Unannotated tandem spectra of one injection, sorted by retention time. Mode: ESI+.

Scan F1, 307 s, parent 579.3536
-----
- 579.3516: 100
- 183.1021: 43
- 401.2165: 34
- 543.3124: 31
- 277.1283: 29
- 121.1118: 28
- 525.3105: 27
- 377.2355: 26
- 195.1029: 26
- 213.1102: 25
-----

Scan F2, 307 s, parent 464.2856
-----
- 429.2489: 100
- 381.2494: 72
- 126.1035: 68
- 203.1348: 62
- 432.4625: 60
- 149.8194: 57
- 394.7207: 57
- 135.0792: 56
- 91.0549: 53
- 191.1069: 53
-----

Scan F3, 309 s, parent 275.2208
-----
- 141.0895: 100
- 240.2053: 97
- 193.1984: 78
- 177.0891: 74
- 144.9973: 66
- 163.1453: 62
- 203.1745: 59
- 211.2090: 58
- 95.0840: 57
- 239.2025: 57
-----

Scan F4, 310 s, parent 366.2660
-----
- 366.2649: 100
- 348.2521: 59
- 287.1888: 38
- 127.0884: 37
- 133.0989: 37
- 348.0555: 37
- 334.2106: 36
- 156.0436: 33
- 121.1140: 32
- 189.0240: 31
-----

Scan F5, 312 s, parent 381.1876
-----
- 105.0327: 100
- 379.2148: 75
- 109.0666: 70
- 217.1407: 66
- 345.2130: 58
- 317.1888: 55
- 149.0619: 53
- 327.2093: 53
- 327.2413: 53
- 109.1018: 52
-----

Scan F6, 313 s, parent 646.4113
-----
- 227.1331: 100
- 643.3729: 96
- 611.3392: 87
- 369.1953: 84
- 627.3789: 82
- 215.1403: 71
- 610.3328: 71
- 179.1426: 66
- 245.1311: 66
- 283.1397: 65
-----

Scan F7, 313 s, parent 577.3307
-----
- 165.0884: 100
- 575.3146: 92
- 521.3477: 83
- 177.1379: 82
- 143.1183: 77
- 118.0857: 74
- 267.1638: 74
- 474.3661: 74
- 121.0418: 72
- 167.1047: 70
-----

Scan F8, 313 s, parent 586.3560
-----
- 401.2155: 100
- 553.3248: 89
- 584.3349: 84
- 125.0997: 83
- 583.3050: 79
- 549.3077: 69
- 572.3078: 69
- 415.2313: 65
- 551.3251: 64
- 187.1538: 64
-----

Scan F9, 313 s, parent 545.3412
-----
- 223.1369: 100
- 183.0976: 84
- 509.3566: 78
- 294.1502: 74
- 339.3142: 74
- 101.0634: 73
- 530.2980: 73
- 439.2522: 71
- 227.1149: 68
- 133.0966: 67
-----

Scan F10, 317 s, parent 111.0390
-----
- 88.0265: 100
- 91.0255: 97
- 87.0042: 89
- 99.0119: 78
- 97.0276: 74
- 88.0023: 72
-----

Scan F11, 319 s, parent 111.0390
-----
- 98.5120: 100
- 99.5333: 87
- 99.0143: 44
- 97.0304: 39
- 100.7527: 31
- 108.5338: 12
-----

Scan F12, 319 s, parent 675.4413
-----
- 639.4241: 100
- 673.3621: 99
- 673.4226: 69
- 640.4266: 66
- 619.4050: 64
- 259.1631: 59
- 203.1045: 54
- 433.3080: 51
- 209.0738: 47
- 441.2546: 47
-----

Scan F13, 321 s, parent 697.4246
-----
- 697.4256: 100
- 695.3436: 43
- 695.4156: 43
- 268.2668: 41
- 227.1340: 30
- 537.3143: 30
- 594.1829: 30
- 355.1382: 29
- 375.1860: 29
- 237.1467: 28
-----

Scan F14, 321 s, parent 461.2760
-----
- 227.1284: 100
- 273.1743: 75
- 189.1117: 69
- 135.0779: 59
- 263.1780: 56
- 109.1020: 50
- 282.1081: 49
- 121.1054: 47
- 143.1078: 45
- 407.3363: 45
-----

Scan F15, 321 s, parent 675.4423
-----
- 673.3796: 100
- 657.4366: 89
- 640.4258: 79
- 641.3673: 72
- 639.4072: 71
- 219.1934: 66
- 361.3426: 64
- 351.6627: 62
- 251.0974: 60
- 507.2738: 60
-----

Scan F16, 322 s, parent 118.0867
-----
- 118.0872: 100
- 118.0555: 14
- 117.9649: 11
-----

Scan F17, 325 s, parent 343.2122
-----
- 341.3177: 100
- 280.2619: 90
- 343.2081: 86
- 281.2622: 70
- 155.1040: 64
- 324.2986: 43
- 123.1197: 41
- 325.2971: 38
- 240.2333: 37
- 109.1019: 36
-----

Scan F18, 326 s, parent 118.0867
-----
- 118.0867: 100
- 99.0004: 12
-----

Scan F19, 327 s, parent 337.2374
-----
- 335.2140: 100
- 139.0793: 55
- 221.0719: 55
- 205.1314: 52
- 193.0409: 47
- 222.2054: 47
- 211.0934: 46
- 147.1210: 45
- 109.0313: 44
- 270.2027: 44
-----

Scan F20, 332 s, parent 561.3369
-----
- 561.3370: 100
- 524.3698: 40
- 223.0954: 32
- 337.2433: 30
- 183.1344: 30
- 251.1634: 30
- 191.1030: 29
- 447.2740: 28
- 559.3469: 28
- 432.7273: 28
-----

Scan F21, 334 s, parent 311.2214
-----
- 268.2544: 100
- 264.2173: 72
- 282.1279: 70
- 309.2766: 68
- 237.1129: 62
- 149.0599: 61
- 293.1974: 61
- 245.0700: 57
- 227.1309: 56
- 247.1751: 53
-----

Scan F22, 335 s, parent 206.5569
-----
- 105.0340: 100
- 178.9991: 39
- 162.0377: 33
- 195.0420: 32
- 160.9943: 30
- 204.0577: 30
- 197.0124: 20
- 201.0043: 18
- 149.0904: 13
- 105.8888: 10
-----

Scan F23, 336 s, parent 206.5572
-----
- 204.0541: 100
- 105.0337: 91
- 195.0472: 84
- 198.0123: 57
- 97.1048: 49
- 205.0547: 49
- 160.9867: 43
- 197.0105: 34
- 134.9770: 32
- 116.9586: 31
-----

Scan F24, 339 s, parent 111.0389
-----
- 99.0163: 100
- 88.0232: 71
- 111.0374: 70
- 106.0341: 67
- 97.0285: 66
- 74.9721: 64
- 100.0317: 57
- 91.0228: 55
- 88.9484: 52
- 106.0157: 42
-----

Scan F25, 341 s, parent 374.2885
-----
- 149.0593: 100
- 295.2287: 53
- 211.1330: 46
- 337.2340: 41
- 239.1636: 37
- 294.2253: 37
- 372.3162: 36
- 372.1270: 35
- 364.1936: 34
- 134.0962: 34
-----

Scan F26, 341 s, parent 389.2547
-----
- 157.1283: 100
- 165.1242: 82
- 193.1229: 81
- 355.2653: 76
- 141.0887: 74
- 227.0680: 73
- 189.1088: 69
- 359.1389: 69
- 201.9918: 68
- 353.2785: 68
-----

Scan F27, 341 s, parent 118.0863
-----
- 118.0872: 100
- 91.0529: 11
-----

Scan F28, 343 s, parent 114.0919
-----
- 114.0925: 100
- 109.4739: 28
-----

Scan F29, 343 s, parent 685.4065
-----
- 683.4163: 100
- 631.3972: 79
- 185.1306: 68
- 125.1218: 61
- 171.1168: 60
- 197.1002: 56
- 213.1201: 56
- 132.0849: 53
- 277.0457: 52
- 342.2611: 52
-----

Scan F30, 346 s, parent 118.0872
-----
- 118.0871: 100
- 101.0262: 15
-----

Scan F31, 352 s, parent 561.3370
-----
- 561.3343: 100
- 151.1094: 83
- 295.2013: 82
- 545.3942: 77
- 561.3405: 69
- 505.3159: 61
- 345.2054: 60
- 133.0829: 57
- 389.1953: 56
- 504.8318: 56
-----

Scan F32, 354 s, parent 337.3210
-----
- 337.3200: 100
- 276.1796: 19
- 290.1851: 15
- 292.1831: 15
- 175.1397: 14
- 217.1966: 13
- 259.1718: 13
- 265.2071: 13
- 109.0293: 13
- 267.1303: 12
-----

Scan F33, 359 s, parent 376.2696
-----
- 359.2479: 100
- 253.2143: 63
- 155.1139: 42
- 348.2079: 36
- 360.2497: 35
- 137.1311: 34
- 187.1321: 34
- 343.2512: 34
- 127.0751: 34
- 135.1179: 34
-----

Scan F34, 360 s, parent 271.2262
-----
- 271.2297: 100
- 235.2079: 84
- 219.2168: 65
- 107.0909: 58
- 197.1894: 52
- 110.1071: 51
- 258.1454: 51
- 142.0893: 50
- 133.0989: 46
- 255.2153: 45
-----

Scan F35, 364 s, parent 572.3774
-----
- 537.3759: 100
- 553.5630: 93
- 270.8339: 91
- 193.1653: 90
- 209.1520: 85
- 533.3034: 85
- 299.1698: 84
- 541.3351: 84
- 119.0837: 81
- 554.3116: 81
-----

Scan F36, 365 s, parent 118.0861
-----
- 118.0858: 100
- 90.1185: 4
-----

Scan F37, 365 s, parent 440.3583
-----
- 423.3343: 100
- 283.1731: 57
- 440.3579: 48
- 133.0844: 41
- 284.1781: 41
- 177.1102: 40
- 377.2411: 31
- 217.1732: 31
- 83.0519: 30
- 175.1213: 30
-----

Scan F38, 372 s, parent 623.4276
-----
- 623.4338: 100
- 621.3860: 53
- 573.4142: 48
- 353.1709: 42
- 589.3591: 36
- 464.5244: 36
- 618.9940: 36
- 211.1570: 35
- 621.3739: 35
- 90.0674: 34
-----

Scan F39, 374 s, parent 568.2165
-----
- 149.0599: 100
- 341.1013: 43
- 193.0880: 36
- 105.0338: 21
- 565.3331: 17
- 150.0639: 15
- 249.1904: 15
- 425.3854: 13
- 565.3830: 13
- 293.1725: 12
-----

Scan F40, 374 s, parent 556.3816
-----
- 121.1009: 100
- 365.1385: 88
- 177.1182: 82
- 309.2781: 76
- 249.1604: 68
- 107.0888: 66
- 279.1706: 65
- 258.1740: 62
- 339.2080: 60
- 542.3713: 59
-----

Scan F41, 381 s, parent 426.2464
-----
- 243.1574: 100
- 322.3137: 86
- 149.0564: 61
- 175.1555: 50
- 285.1848: 50
- 245.1634: 48
- 365.1312: 47
- 169.1618: 45
- 424.2631: 45
- 178.9991: 44
-----

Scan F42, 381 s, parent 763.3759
-----
- 421.2342: 100
- 466.2530: 40
- 87.0482: 37
- 543.2007: 35
- 761.4139: 35
- 140.0659: 34
- 322.1425: 33
- 452.2377: 33
- 177.1289: 31
- 192.1087: 31
-----

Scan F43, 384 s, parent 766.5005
-----
- 766.5017: 100
- 247.2111: 45
- 133.0875: 30
- 177.1158: 24
- 757.8724: 24
- 147.0947: 22
- 291.2302: 22
- 331.2773: 22
- 205.1231: 21
- 89.0621: 21
-----

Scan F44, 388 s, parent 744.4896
-----
- 744.4875: 100
- 649.4565: 81
- 483.3729: 77
- 227.2121: 68
- 133.0854: 65
- 128.1575: 44
- 645.4885: 42
- 737.4837: 42
- 143.1030: 40
- 727.4928: 40
-----

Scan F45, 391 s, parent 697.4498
-----
- 600.4650: 100
- 601.4707: 24
- 257.2466: 13
- 583.4394: 11
- 605.4250: 11
- 133.0851: 10
- 177.1102: 10
- 695.4077: 9
- 169.1938: 9
- 301.2800: 8
-----

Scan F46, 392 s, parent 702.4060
-----
- 605.4241: 100
- 606.4251: 36
- 699.4109: 11
- 700.4357: 11
- 607.4272: 10
- 446.2632: 9
- 700.5067: 8
- 700.4707: 8
- 455.3522: 7
- 685.3702: 7
-----

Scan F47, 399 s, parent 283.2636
-----
- 265.2476: 100
- 183.8996: 88
- 181.1200: 87
- 239.1963: 85
- 247.1255: 81
- 216.9282: 74
- 179.1776: 68
- 267.2314: 63
- 195.1726: 62
- 226.1437: 62
-----

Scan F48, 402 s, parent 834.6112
-----
- 834.6145: 100
- 177.1127: 35
- 133.0845: 21
- 233.1353: 19
- 281.1575: 19
- 229.1248: 18
- 89.0592: 18
- 161.1155: 17
- 267.1565: 17
- 517.2896: 17
-----

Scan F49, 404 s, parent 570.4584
-----
- 570.4543: 100
- 157.1043: 23
- 133.0853: 22
- 261.1342: 22
- 553.4216: 21
- 485.1913: 21
- 177.1200: 19
- 223.1402: 18
- 205.1346: 18
- 234.1623: 18
-----

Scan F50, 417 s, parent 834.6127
-----
- 834.6182: 100
- 89.0619: 32
- 832.5474: 26
- 622.4318: 23
- 305.1583: 22
- 89.0760: 20
- 681.5566: 20
- 209.1256: 19
- 529.3354: 19
- 327.2015: 18
-----

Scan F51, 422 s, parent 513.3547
-----
- 513.3538: 100
- 397.2659: 23
- 505.8597: 22
- 154.0956: 21
- 279.2039: 19
- 276.2290: 19
- 499.4196: 18
- 511.3328: 17
- 416.2552: 17
- 155.1461: 16
-----

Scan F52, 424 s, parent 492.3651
-----
- 384.7648: 100
- 133.0868: 93
- 109.0688: 78
- 128.1508: 74
- 395.7249: 73
- 109.0987: 72
- 427.2738: 72
- 221.1461: 70
- 228.1267: 67
- 155.0991: 64
-----

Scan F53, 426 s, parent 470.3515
-----
- 228.1387: 100
- 464.2590: 95
- 177.1086: 83
- 100.0854: 74
- 143.1030: 74
- 153.0904: 66
- 221.1401: 65
- 362.2202: 65
- 109.1040: 63
- 320.7501: 63
-----

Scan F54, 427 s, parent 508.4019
-----
- 191.1448: 100
- 173.1303: 70
- 163.1124: 48
- 153.0929: 47
- 287.1824: 46
- 161.1028: 45
- 475.3434: 45
- 247.1095: 42
- 455.2484: 42
- 140.0732: 41
-----

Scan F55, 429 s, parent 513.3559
-----
- 513.3491: 100
- 117.0962: 48
- 195.1319: 34
- 223.1340: 32
- 95.0879: 31
- 483.2616: 31
- 495.2610: 31
- 108.0868: 30
- 435.3073: 30
- 147.1163: 29
-----

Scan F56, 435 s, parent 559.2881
-----
- 559.2905: 100
- 556.3828: 32
- 89.0648: 28
- 110.1052: 25
- 191.0522: 25
- 233.1140: 24
- 175.0925: 23
- 548.2537: 23
- 256.1724: 21
- 353.3088: 21
-----

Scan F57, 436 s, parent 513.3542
-----
- 513.3577: 100
- 255.2410: 66
- 397.2794: 46
- 343.3141: 40
- 141.0936: 38
- 435.3636: 34
- 249.1420: 34
- 326.2745: 33
- 325.7254: 32
- 359.7687: 32
-----

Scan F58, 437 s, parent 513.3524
-----
- 513.3565: 100
- 511.3451: 46
- 398.2720: 40
- 368.1347: 39
- 449.7726: 29
- 148.0922: 28
- 397.2609: 28
- 161.0979: 27
- 197.1171: 27
- 297.1894: 27
-----

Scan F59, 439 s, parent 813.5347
-----
- 716.5524: 100
- 717.5462: 83
- 205.1488: 44
- 353.2714: 35
- 699.5385: 33
- 199.0953: 31
- 740.4376: 30
- 341.1811: 29
- 415.3678: 29
- 312.2205: 29
-----

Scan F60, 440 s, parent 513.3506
-----
- 513.3532: 100
- 361.0102: 28
- 498.4847: 26
- 102.0680: 23
- 296.1451: 23
- 289.1770: 21
- 378.3414: 21
- 482.3143: 21
- 442.2744: 21
- 493.3921: 20
-----

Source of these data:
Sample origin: Homo sapiens
MS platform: maXis
Time: week 9
Treatment: personal products resumed
Material: skin swab, Face
Method: C18 positive ESI, maXis Q-TOF
Clinical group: healthy
Data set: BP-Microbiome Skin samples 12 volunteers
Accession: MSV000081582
